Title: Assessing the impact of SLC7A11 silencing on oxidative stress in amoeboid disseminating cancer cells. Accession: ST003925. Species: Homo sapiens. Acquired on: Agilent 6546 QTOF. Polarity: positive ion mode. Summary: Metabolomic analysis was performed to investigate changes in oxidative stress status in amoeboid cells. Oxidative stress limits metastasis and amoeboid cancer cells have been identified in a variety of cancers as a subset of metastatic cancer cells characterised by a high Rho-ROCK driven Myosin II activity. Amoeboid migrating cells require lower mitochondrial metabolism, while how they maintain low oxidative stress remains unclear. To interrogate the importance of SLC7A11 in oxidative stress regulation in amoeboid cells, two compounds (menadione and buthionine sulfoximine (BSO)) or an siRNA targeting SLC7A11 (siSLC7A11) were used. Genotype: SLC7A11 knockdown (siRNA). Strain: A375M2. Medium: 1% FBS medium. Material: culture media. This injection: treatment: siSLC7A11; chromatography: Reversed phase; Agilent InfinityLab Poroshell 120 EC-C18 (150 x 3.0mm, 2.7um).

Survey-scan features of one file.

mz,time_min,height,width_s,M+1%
465.037,8.96,5.6e3,7,-
193.063,8.96,5.6e3,7,-
815.308,8.97,3.7e4,5,44
141.065,8.97,3.7e4,7,10
479.022,8.97,3.6e4,9,15
545.185,8.97,3.4e4,6,25
787.308,8.97,3.4e4,5,37
303.069,8.97,2.3e4,6,14
179.116,8.97,2.2e4,7,-
101.070,8.97,2.1e4,7,-
155.080,8.97,2.0e4,8,-
169.096,8.97,1.9e4,7,-
633.003,8.97,1.9e4,8,17
327.083,8.97,1.8e4,7,17
1057.419,8.97,1.4e4,5,72
501.004,8.97,1.4e4,9,20
267.063,8.97,1.3e4,7,-
115.085,8.97,1.2e4,8,-
443.054,8.97,1.1e4,8,-
225.121,8.97,1.1e4,7,-
737.112,8.97,1.1e4,7,38
197.378,8.97,1.1e4,7,-
676.967,8.97,9.2e3,9,-
765.109,8.97,8.8e3,7,-
913.074,8.97,8.7e3,7,-
108.080,8.97,8.1e3,7,-
349.065,8.97,7.3e3,11,-
197.431,8.97,6.9e3,5,42
825.264,8.97,6.7e3,5,-
670.949,8.97,6.7e3,9,-
683.188,8.97,6.3e3,4,-
152.996,8.97,5.8e3,8,-
473.013,8.97,5.7e3,7,-
128.069,8.99,1.3e4,7,-
170.079,8.99,5.9e3,8,-
457.201,9.01,7.8e3,4,-
171.111,9.02,1.2e4,6,-
119.015,9.02,8.8e3,9,-
435.219,9.02,6.4e3,4,-
180.070,9.04,3.6e4,11,-
